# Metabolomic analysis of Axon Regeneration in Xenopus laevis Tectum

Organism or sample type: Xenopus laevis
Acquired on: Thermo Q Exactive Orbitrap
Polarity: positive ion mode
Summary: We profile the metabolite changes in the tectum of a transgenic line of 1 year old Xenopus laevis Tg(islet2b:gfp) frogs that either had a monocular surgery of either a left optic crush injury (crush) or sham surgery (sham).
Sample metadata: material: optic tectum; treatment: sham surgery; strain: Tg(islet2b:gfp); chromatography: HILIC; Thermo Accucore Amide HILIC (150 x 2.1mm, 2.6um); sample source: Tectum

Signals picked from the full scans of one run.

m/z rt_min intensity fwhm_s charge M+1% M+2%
493.3125 14.81 1.8e5 4 1 27 -
280.2993 14.81 1.7e5 4 - - -
240.1800 14.81 1.7e5 4 - - -
226.9510 14.81 1.7e5 5 - - -
409.1825 14.81 1.7e5 5 - - -
488.3571 14.81 1.7e5 4 1 26 -
182.1899 14.81 1.7e5 8 1 20 -
509.2867 14.81 1.7e5 5 1 28 -
336.2737 14.81 1.7e5 4 1 19 -
318.2784 14.81 1.6e5 5 - - -
453.2087 14.81 1.6e5 4 - - -
202.1798 14.81 1.6e5 4 - - -
389.1769 14.81 1.6e5 4 - - -
537.3386 14.81 1.6e5 4 - - -
314.3046 14.81 1.6e5 5 1 23 -
205.1907 14.81 1.5e5 4 - - -
349.1825 14.81 1.5e5 4 - - -
71.0736 14.81 1.5e5 6 - - -
340.3202 14.81 1.5e5 5 1 21 -
729.4170 14.81 1.5e5 5 1 35 -
371.0914 14.81 1.5e5 5 1 24 -
158.1537 14.81 1.5e5 4 - - -
114.0663 14.81 1.5e5 4 - - -
251.1849 14.81 1.4e5 4 - - -
228.2682 14.81 1.4e5 5 - - -
254.2836 14.81 1.4e5 5 - - -
388.2531 14.81 1.4e5 4 - - -
581.3648 14.81 1.4e5 4 1 32 -
708.4877 14.81 1.4e5 4 - - -
296.2426 14.81 1.4e5 4 - - -
321.1302 14.81 1.4e5 7 - - -
432.2794 14.81 1.4e5 4 - - -
300.2010 14.81 1.4e5 4 - - -
337.1453 14.81 1.3e5 8 - - -
136.1119 14.81 1.3e5 5 - - -
302.2836 14.81 1.3e5 5 - - -
74.0960 14.81 1.3e5 6 - - -
188.1642 14.81 1.3e5 5 - - -
356.3151 14.81 1.3e5 5 1 21 -
497.2347 14.81 1.3e5 5 - - -
348.3251 14.81 1.2e5 8 - - -
255.1561 14.81 1.2e5 4 - - -
328.2321 14.81 1.2e5 7 - - -
233.2008 14.81 1.2e5 5 - - -
752.5145 14.81 1.2e5 4 - - -
330.3146 14.81 1.2e5 5 - - -
326.3774 14.81 1.1e5 5 - - -
169.1696 14.81 1.1e5 5 - - -
328.3203 14.81 1.1e5 6 - - -
277.1042 14.81 1.1e5 4 - - -
174.1486 14.81 1.1e5 5 - - -
106.0653 14.81 1.1e5 5 - - -
148.1330 14.81 1.1e5 4 - - -
117.1023 14.81 1.1e5 5 - - -
109.0762 14.81 1.1e5 4 - - -
270.3147 14.81 1.0e5 5 - - -
106.1139 14.81 1.0e5 5 - - -
212.1489 14.81 1.0e5 4 - - -
370.3670 14.81 1.0e5 5 - - -
116.1435 14.81 1.0e5 5 - - -
90.0917 14.81 1.0e5 4 - - -
393.2084 14.81 1.0e5 7 - - -
141.1020 14.81 9.8e4 4 - - -
172.1693 14.81 9.8e4 5 - - -
587.2736 14.81 9.7e4 6 - - -
108.0577 14.81 9.6e4 5 - - -
81.9883 14.81 9.6e4 7 - - -
120.0808 14.81 9.6e4 5 - - -
242.2837 14.81 9.5e4 6 - - -
144.1381 14.81 9.5e4 5 - - -
476.3055 14.81 9.2e4 4 1 34 -
773.4435 14.81 9.1e4 5 1 50 -
472.3622 14.81 9.0e4 8 - - -
449.2862 14.81 9.0e4 5 - - -
268.2112 14.81 8.9e4 4 - - -
368.4241 14.81 8.8e4 8 - - -
221.1856 14.81 8.8e4 5 - - -
222.1696 14.81 8.8e4 4 - - -
183.1489 14.81 8.8e4 5 - - -
387.0863 14.81 8.7e4 5 - - -
543.2476 14.81 8.6e4 6 - - -
79.9901 14.86 6.8e5 3 - - -
87.0920 14.86 1.2e5 4 - - -
121.0162 14.86 9.7e4 4 - - -
144.9818 14.88 6.8e5 4 - - -
118.1226 14.88 6.5e5 3 - - -
273.1663 14.88 5.3e5 3 - - -
146.9799 14.88 2.9e5 4 - - -
342.3355 14.88 2.9e5 3 - - -
118.0862 14.88 2.5e5 4 - - -
576.4089 14.88 2.5e5 3 - - -
353.1442 14.88 2.4e5 3 - - -
620.4345 14.88 2.4e5 3 - - -
116.1070 14.88 2.1e5 3 - - -
215.1248 14.88 1.9e5 3 - - -
299.3128 14.88 1.8e5 3 - - -
296.2423 14.88 1.6e5 3 - - -
389.1764 14.88 1.5e5 3 - - -
488.3562 14.88 1.4e5 3 - - -
353.1845 14.88 1.3e5 4 - - -
493.3119 14.88 1.3e5 3 - - -
284.2057 14.88 1.3e5 3 - - -
87.7108 14.88 1.3e5 4 - - -
300.2006 14.88 1.2e5 4 - - -
444.3305 14.88 1.2e5 4 - - -
708.4864 14.88 1.1e5 3 1 60 -
388.2526 14.88 1.1e5 3 - - -
331.2080 14.88 1.1e5 3 - - -
391.1921 14.88 1.0e5 8 - - -
112.0951 14.88 1.0e5 3 - - -
141.1019 14.88 9.6e4 3 - - -
115.1230 14.88 9.2e4 4 - - -
625.3899 14.88 9.1e4 3 - - -
87.7116 14.88 9.1e4 4 - - -
368.3513 14.88 8.8e4 8 - - -
251.1844 14.88 8.6e4 4 - - -
